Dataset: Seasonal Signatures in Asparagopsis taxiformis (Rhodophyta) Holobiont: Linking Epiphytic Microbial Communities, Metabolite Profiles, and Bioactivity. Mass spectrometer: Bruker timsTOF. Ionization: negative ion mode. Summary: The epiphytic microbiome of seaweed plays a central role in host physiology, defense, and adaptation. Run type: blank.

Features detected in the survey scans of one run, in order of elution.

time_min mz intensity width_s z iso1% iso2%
0.58 140.9783 1.9e3 43 - - -
0.58 436.8435 1.9e3 14 - - -
0.58 204.9136 1.8e3 58 - - -
0.58 330.8800 1.7e3 26 - - -
0.60 264.9087 2.4e3 70 - - -
0.60 162.9602 2.4e3 35 - - -
0.68 306.8977 1.9e3 21 - - -
0.68 452.8117 1.8e3 30 - - -
0.70 346.8468 2.0e3 158 - - -
0.70 386.8404 1.7e3 14 - - -
0.72 156.9434 1.9e3 38 - - -
0.82 224.9162 2.4e3 70 - - -
0.92 176.9361 2.6e3 181 - - -
1.03 260.8927 1.9e3 78 - - -
3.70 346.8472 1.7e3 77 - - -
4.10 156.9433 2.0e3 303 - - -
4.29 420.1876 3.7e3 7 - - -
4.56 306.8977 2.1e3 191 - - -
4.61 262.9077 1.7e3 103 - - -
4.66 222.9152 5.9e3 301 - - -
4.66 328.8805 5.2e3 222 - - -
4.68 346.8493 1.6e3 35 - - -
4.80 288.8876 3.5e3 126 - - -
4.85 246.9306 1.9e3 94 - - -
4.89 367.8831 2.2e3 51 - - -
5.06 144.9652 1.7e3 65 - - -
5.13 264.9087 1.8e3 162 - - -
5.16 299.0450 2.3e3 33 - - -
5.16 397.8602 2.0e3 62 - - -
5.24 301.0524 2.8e3 32 - - -
5.26 241.0752 1.8e3 25 - - -
5.30 239.0779 2.0e4 33 - - -
5.30 261.0598 4.7e3 27 - - -
5.32 221.0674 4.1e3 30 - - -
5.38 240.0792 3.3e3 30 - - -
5.42 440.1822 1.0e4 10 1 32 -
5.42 586.1395 2.4e3 7 - - -
5.42 524.1646 1.9e3 4 - - -
5.43 418.2000 1.9e5 10 1 25 4
5.43 480.1745 4.6e3 7 - - -
5.43 546.1464 2.1e3 4 - - -
5.48 236.1058 4.5e4 6 1 15 -
5.48 157.1236 1.2e4 12 - - -
5.48 355.1511 5.0e3 5 - - -
5.50 293.1764 1.5e5 7 1 18 2
5.50 221.1548 2.7e4 6 1 18 -
5.50 220.1473 1.7e4 7 - - -
5.50 315.1584 1.0e4 8 - - -
5.50 461.1154 4.3e3 5 - - -
5.50 527.0871 3.2e3 6 - - -
5.50 567.0799 3.0e3 5 - - -
5.50 421.1225 2.8e3 5 - - -
5.50 377.1592 2.7e3 5 - - -
5.56 309.1716 3.8e3 7 - - -
5.57 291.8963 3.4e3 71 - - -
5.68 500.8158 3.1e3 89 - - -
5.69 204.9709 2.0e3 250 - - -
5.73 344.8783 3.6e3 81 - - -
5.78 394.8515 5.7e3 101 - - -
5.81 194.9061 5.7e3 449 - - -
5.81 436.8414 1.6e3 56 - - -
5.85 434.8491 3.7e3 119 - - -
5.90 417.8584 3.3e3 88 - - -
5.92 397.8606 2.8e3 91 - - -
5.92 372.8627 1.9e3 49 - - -
5.93 364.8750 3.1e3 81 - - -
5.93 458.8286 2.1e3 171 - - -
5.95 144.9756 1.1e4 118 - - -
5.97 456.8350 3.7e3 140 - - -
5.97 470.8388 1.8e3 91 - - -
5.97 576.8037 1.7e3 60 - - -
5.97 556.8012 1.7e3 99 - - -
5.98 606.7803 1.7e3 66 - - -
6.02 311.8928 2.9e3 79 - - -
6.07 245.1547 2.2e3 22 - - -
6.09 171.1392 5.0e3 8 - - -
6.09 401.8706 2.2e3 124 - - -
6.10 270.9429 2.6e3 236 - - -
6.12 209.1548 5.8e3 10 - - -
6.12 308.1871 2.2e3 8 - - -
6.14 523.8207 1.7e3 41 - - -
6.16 375.8702 2.3e3 123 - - -
6.19 450.8402 2.4e3 86 - - -
6.21 277.1811 1.8e3 4 - - -
6.22 269.2123 2.6e3 8 - - -
6.24 206.1552 5.2e3 8 - - -
6.28 235.1218 4.6e4 6 1 14 -
6.28 221.1549 2.8e4 7 1 16 -
6.28 292.1924 2.4e4 6 1 21 -
6.28 220.1473 3.4e3 7 - - -
6.28 352.2132 3.0e3 8 - - -
6.28 207.1391 2.6e3 5 - - -
6.28 328.1688 1.9e3 5 - - -
6.31 122.9677 1.1e4 212 - - -
6.34 506.8327 5.9e3 138 - - -
6.34 223.0285 3.6e3 6 - - -
6.36 100.9857 9.5e3 136 - - -
6.36 290.1764 1.9e3 5 - - -
6.38 347.8869 4.9e3 109 - - -
6.38 367.8831 4.3e3 100 - - -
6.38 376.9071 2.8e3 168 - - -
6.38 562.7998 1.9e3 128 - - -
6.38 355.8739 1.7e3 46 - - -
6.40 400.8684 2.1e4 140 - - -
6.41 350.8708 5.8e3 148 - - -
6.41 416.8997 2.1e3 145 - - -
6.43 440.8608 8.7e3 144 - - -
6.43 244.9061 4.2e3 186 - - -
6.45 184.9682 1.7e3 138 - - -
6.46 241.2176 1.9e3 33 - - -
6.50 277.1848 2.7e4 12 1 18 -
6.52 384.8765 2.2e3 119 - - -
6.52 522.8069 2.1e3 142 - - -
6.52 372.8636 1.6e3 25 - - -
6.54 425.8460 1.9e3 85 - - -
6.57 416.8424 5.4e3 141 - - -
6.57 271.2283 3.6e3 8 - - -
6.57 408.8560 2.5e3 108 - - -
6.61 334.8967 2.3e4 151 - - -
6.61 612.7973 4.3e3 126 - - -
6.61 546.8254 2.9e3 124 - - -
6.61 824.7251 1.8e3 118 - - -
6.61 628.7713 1.7e3 114 - - -
6.61 381.8701 1.6e3 85 - - -
6.62 312.9146 9.0e3 199 - - -
6.62 310.9356 2.9e3 158 - - -
6.64 206.9502 1.4e4 219 - - -
6.66 297.1538 7.3e3 10 - - -
6.68 265.1484 1.7e4 7 1 20 -
6.68 540.8154 1.8e3 122 - - -
6.70 294.9042 1.8e4 199 - - -
6.71 310.8781 4.7e3 189 - - -
6.71 140.9783 4.5e3 189 - - -
6.75 291.2004 2.2e4 11 1 18 6
6.79 188.9395 3.6e4 226 - - -
6.79 718.7606 1.7e3 93 - - -
6.81 162.9602 4.3e3 190 - - -
6.82 228.9321 2.2e4 206 - - -
6.86 594.9640 4.5e3 6 - - -
6.86 166.9576 2.6e3 195 - - -
6.89 311.1690 2.9e4 10 1 19 5
6.89 246.9427 2.0e3 177 - - -
6.89 368.8847 1.7e3 93 - - -
6.95 309.1744 9.4e3 5 - - -
6.99 305.2160 1.5e4 10 1 20 -
7.03 274.1818 8.8e3 5 - - -
7.06 199.1707 7.3e3 6 - - -
7.08 353.2011 6.0e3 5 - - -
7.11 114.9342 1.8e3 69 - - -
7.15 325.1849 3.8e4 10 1 22 6
7.15 471.1421 2.0e3 9 - - -
7.15 244.8752 1.7e3 128 - - -
7.17 204.9135 5.3e3 203 - - -
7.17 397.2268 3.0e3 6 - - -
7.21 293.1785 1.4e4 8 1 19 -
7.21 235.1345 2.0e3 4 - - -
7.24 319.2314 5.9e3 13 - - -
7.40 339.2005 2.7e4 11 1 23 6
7.44 225.1867 5.5e3 6 - - -
7.45 653.3020 6.5e3 5 1 38 -
7.49 337.2062 6.8e3 6 - - -
7.54 213.1864 3.2e3 14 - - -
7.54 118.9519 2.9e3 134 - - -
7.63 473.2827 2.0e4 5 1 27 -
7.63 381.2316 4.0e3 5 - - -
7.70 392.8562 2.7e3 109 - - -
7.71 321.2110 4.4e3 5 - - -
7.71 297.2442 1.9e3 17 - - -
7.82 263.1655 2.9e3 4 - - -
7.85 313.2749 4.0e3 6 - - -
7.87 233.1549 3.7e3 5 - - -
7.90 239.2019 9.5e3 6 - - -
7.96 286.8912 3.5e3 108 - - -
7.98 255.2332 4.3e4 10 1 16 -
8.02 227.2017 8.3e4 6 1 16 -
8.02 352.8635 3.9e3 163 - - -
8.02 246.8985 3.8e3 108 - - -
8.12 250.1452 3.9e3 4 - - -
8.28 205.1598 1.8e5 6 1 16 -
8.30 575.2049 1.9e3 65 - - -
8.34 511.2516 1.8e3 66 - - -
8.36 253.2178 1.3e5 7 1 18 -
8.36 443.1417 2.3e3 50 - - -
8.41 180.9263 2.2e3 113 - - -
8.44 281.2491 9.7e3 15 1 19 -
8.44 119.9470 1.8e3 77 - - -
8.50 469.2397 4.8e3 64 - - -
8.52 241.2176 1.0e5 7 1 17 -
8.56 353.3066 2.1e4 6 1 24 -
8.56 343.2676 2.3e3 55 - - -
8.62 535.2122 2.8e3 76 - - -
8.67 484.3060 1.2e4 6 1 25 -
8.67 341.3068 4.2e3 7 - - -
8.69 429.2475 7.6e3 78 - - -
8.69 327.1798 2.3e3 43 - - -
8.71 279.2334 2.1e4 6 1 21 -
8.73 156.9550 1.9e3 77 - - -
8.75 134.8947 1.7e3 9 - - -
8.79 351.2909 1.1e4 7 1 28 -
8.79 534.3028 7.2e3 6 - - -
8.82 267.2333 2.8e4 9 1 16 -
8.82 341.2708 3.0e3 5 - - -
8.84 430.2499 2.6e3 74 - - -
8.86 470.2433 1.7e3 32 - - -
8.88 134.9732 2.9e3 99 - - -
8.88 487.2048 2.4e3 60 - - -
8.91 489.2685 3.3e3 78 1 39 -
8.93 468.2329 2.1e3 69 - - -
8.93 466.2269 1.7e3 51 - - -
8.95 521.2202 1.8e3 50 - - -
8.98 255.2333 1.5e6 7 1 17 2
8.98 690.2838 3.1e4 35 1 32 7
8.98 295.2261 8.1e3 6 - - -
8.98 337.2364 5.2e3 6 - - -
8.98 313.1923 5.2e3 6 - - -
8.98 561.4388 2.6e3 6 - - -
8.98 729.6255 2.4e3 6 - - -
8.98 401.1903 2.3e3 6 - - -
8.98 666.2395 2.0e3 32 - - -
9.00 585.5287 1.7e4 7 1 44 -
9.00 323.2208 7.7e3 6 - - -
9.00 373.2033 3.9e3 6 - - -
9.00 663.5064 3.1e3 6 - - -
9.00 369.2811 2.9e3 59 - - -
9.00 367.1630 1.8e3 49 - - -
9.05 284.2600 1.4e4 33 1 23 -
9.08 658.2785 6.0e3 19 1 33 -
9.08 467.2306 5.2e3 77 - - -
9.10 465.2245 5.4e3 56 - - -
9.10 672.2934 5.0e3 19 1 30 -
9.10 447.2386 3.3e3 51 - - -
9.13 409.2653 1.2e4 63 - - -
9.13 116.9726 2.7e3 123 - - -
9.13 475.2529 1.6e3 50 - - -
9.16 407.2657 1.1e5 65 - - -
9.21 281.2490 1.8e5 10 1 20 -
9.21 611.5445 2.9e3 8 - - -
9.24 295.2648 1.6e4 11 1 23 -
9.24 516.2886 1.3e4 27 1 30 -
9.24 496.2824 5.7e3 25 1 31 -
9.24 456.2706 2.7e3 30 - - -
9.24 536.2947 2.0e3 25 - - -
9.24 332.2963 1.8e3 21 - - -
9.24 703.2993 1.7e3 22 - - -
9.26 700.3246 6.3e4 25 1 33 6
9.26 676.2760 1.6e4 33 1 29 31
9.26 680.3183 1.1e4 25 - - -
9.26 476.2763 7.1e3 25 1 29 -
9.26 640.3035 6.0e3 25 - - -
9.26 305.0038 2.0e3 19 - - -
9.29 686.3089 1.0e5 25 1 32 6
9.29 408.2680 3.1e4 65 - - -
9.29 666.3027 6.3e3 25 1 33 -
9.29 410.2666 3.0e3 66 - - -
9.29 679.2794 2.3e3 34 - - -
9.29 682.3334 2.2e3 53 - - -
9.29 405.0370 2.0e3 22 - - -
9.29 556.3016 1.9e3 27 - - -
9.34 269.2490 7.3e4 8 1 20 -
9.34 681.3215 3.3e3 28 - - -
9.34 641.3073 2.0e3 25 - - -
9.36 467.2870 2.6e4 57 1 35 -
9.36 391.0218 2.0e3 17 - - -
9.36 530.4663 1.9e3 65 - - -
9.38 443.2424 6.1e4 52 1 31 46
9.40 332.2940 1.8e3 15 - - -
9.42 421.2813 1.6e3 49 - - -
9.45 469.2869 3.3e3 55 - - -
9.47 127.0015 2.1e3 72 - - -
9.50 453.2712 3.0e4 38 1 32 11
9.50 307.2643 3.2e3 7 - - -
9.52 239.0605 3.8e3 6 - - -
9.59 672.2936 1.2e4 12 - - -
9.59 652.2863 2.8e3 10 - - -
9.59 488.2577 2.6e3 9 - - -
9.59 297.2798 1.7e3 10 - - -
9.61 658.2780 2.5e4 12 1 28 -
9.61 648.2497 2.8e3 9 - - -
9.61 638.2730 1.8e3 6 - - -
9.64 563.2491 2.0e3 64 - - -
9.66 720.2953 3.8e3 12 - - -
9.66 328.2860 2.6e3 9 - - -
9.69 242.1768 2.2e3 9 - - -
9.74 295.2647 1.4e5 8 1 21 3
9.74 625.5596 3.6e3 8 - - -
9.74 369.3013 2.0e3 10 - - -
9.74 945.4806 2.0e3 16 - - -
9.74 931.4654 1.7e3 13 - - -
9.79 435.2972 1.8e3 75 - - -
9.88 339.3272 8.7e4 11 1 26 4
9.88 669.6210 2.3e3 11 - - -
9.91 658.2775 4.8e4 9 1 27 5
9.91 672.2932 1.9e4 9 1 34 -
9.91 391.0214 1.0e4 14 - - -
9.91 612.2725 3.3e3 9 - - -
9.91 648.2479 3.2e3 9 - - -
9.91 703.2984 3.1e3 14 - - -
9.91 448.2443 2.5e3 8 - - -
9.91 456.2704 2.3e3 16 - - -
9.91 456.4054 1.7e3 13 - - -
9.94 686.3088 4.1e5 14 1 31 5
9.94 700.3244 1.6e5 14 1 30 5
9.94 312.2911 3.7e4 17 1 22 -
9.94 516.2883 2.9e4 14 1 29 -
9.94 676.2795 2.6e4 14 1 31 31
9.94 640.3036 2.2e4 14 1 30 -
9.94 476.2759 1.3e4 14 1 30 -
9.94 496.2823 1.2e4 14 1 25 -
9.94 556.3008 8.5e3 14 1 33 -
9.94 405.0368 7.2e3 14 - - -
9.94 680.3182 6.8e3 14 1 43 -
9.94 666.3028 6.6e3 16 1 37 -
9.94 332.2970 6.0e3 16 - - -
9.94 488.2576 5.1e3 9 - - -
9.94 536.2942 4.9e3 14 - - -
9.94 365.2652 4.7e3 76 - - -
9.94 305.0035 3.7e3 16 - - -
9.94 345.0160 3.3e3 14 - - -
9.94 560.2784 2.1e3 11 - - -
9.97 283.2645 9.6e5 7 1 18 2
9.97 613.5601 2.4e4 7 1 41 13
9.97 351.2518 4.4e3 7 - - -
9.97 757.6560 3.6e3 7 - - -
10.08 405.2865 6.3e3 79 - - -
10.11 479.3750 2.0e3 7 - - -
10.11 381.3740 1.8e3 23 - - -
10.14 441.2632 6.2e3 72 1 37 -
10.14 626.2722 3.7e3 13 - - -
10.16 451.2934 9.7e3 106 1 39 -
10.16 313.0790 6.0e3 7 - - -
10.16 720.3213 2.1e3 27 - - -
10.19 406.2888 2.1e3 77 - - -
10.25 720.2951 8.1e3 8 1 33 -
10.25 689.4882 4.5e3 15 1 41 42
10.25 328.2861 4.3e3 12 - - -
10.25 713.5325 2.4e3 12 - - -
10.25 734.3107 2.2e3 8 - - -
10.25 673.2967 2.1e3 8 - - -
10.27 699.5171 3.3e3 13 1 40 -
10.27 465.3076 2.4e3 116 - - -
10.27 590.4922 1.9e3 17 - - -
10.30 297.2800 2.5e3 27 - - -
10.30 554.5160 2.5e3 15 - - -
10.30 653.5136 2.4e3 10 - - -
10.35 182.9889 4.1e3 149 - - -
10.39 389.3095 1.5e5 80 1 28 7
10.39 367.3584 1.3e5 16 1 28 4
10.39 375.2939 8.7e4 67 1 27 6
10.39 697.6537 3.7e3 16 1 53 -
10.39 612.4850 3.1e3 22 - - -
10.39 136.8919 2.2e3 88 - - -
10.42 134.8947 6.3e3 84 - - -
10.45 331.2878 7.0e3 139 - - -
10.45 332.2963 5.0e3 16 - - -
10.45 367.2625 1.8e3 61 - - -
10.48 686.3088 1.9e5 14 1 31 6
10.48 700.3244 7.5e4 12 1 32 6
10.48 676.2787 1.7e4 16 1 31 36
10.48 516.2881 9.2e3 16 - - -
10.48 391.0214 5.6e3 14 - - -
10.48 405.0371 4.1e3 12 - - -
10.48 476.2761 4.0e3 16 1 38 -
10.48 496.2823 4.0e3 14 - - -
10.48 351.2034 3.7e3 108 - - -
10.48 626.5004 3.0e3 28 1 50 -
10.51 556.3017 2.3e3 17 - - -
10.51 468.2345 1.7e3 49 - - -
10.53 804.5756 2.3e3 12 - - -
10.56 329.2886 1.2e5 116 1 25 -
10.56 814.6044 3.3e3 14 1 54 -
10.56 828.6206 2.7e3 14 1 58 -
10.56 768.5988 2.5e3 14 - - -
10.59 750.3040 2.2e3 14 - - -
10.62 668.3180 1.7e4 10 1 30 -
10.62 118.9184 1.1e4 110 - - -
10.62 682.3335 6.7e3 10 1 32 -
10.62 662.3268 2.6e3 9 - - -
10.65 124.9245 3.0e3 75 - - -
10.68 720.2943 6.7e3 9 1 33 -
10.68 823.5569 3.9e3 14 1 52 -
10.68 734.3096 3.9e3 13 - - -
10.68 837.5741 3.4e3 13 1 50 -
10.68 813.5266 2.0e3 9 - - -
10.71 112.9857 3.0e4 95 - - -
10.71 747.5274 7.2e3 15 1 50 26
10.71 663.4881 6.6e3 83 1 52 -
10.71 344.2806 5.0e3 18 1 37 -
10.71 737.4972 3.6e3 13 - - -
10.71 833.3278 2.5e3 25 - - -
10.71 605.4456 2.4e3 34 - - -
10.71 641.5275 1.7e3 14 - - -
10.74 521.3922 3.7e4 85 1 25 -
10.74 326.2706 2.6e4 9 1 22 -
10.74 736.2891 7.0e3 16 1 31 -
10.74 761.5429 6.7e3 13 1 52 -
10.74 282.2806 6.4e3 11 - - -
10.74 307.1959 4.2e3 72 - - -
10.74 732.2943 3.8e3 8 - - -
10.74 409.3114 3.6e3 9 - - -
10.74 607.4573 2.6e3 19 - - -
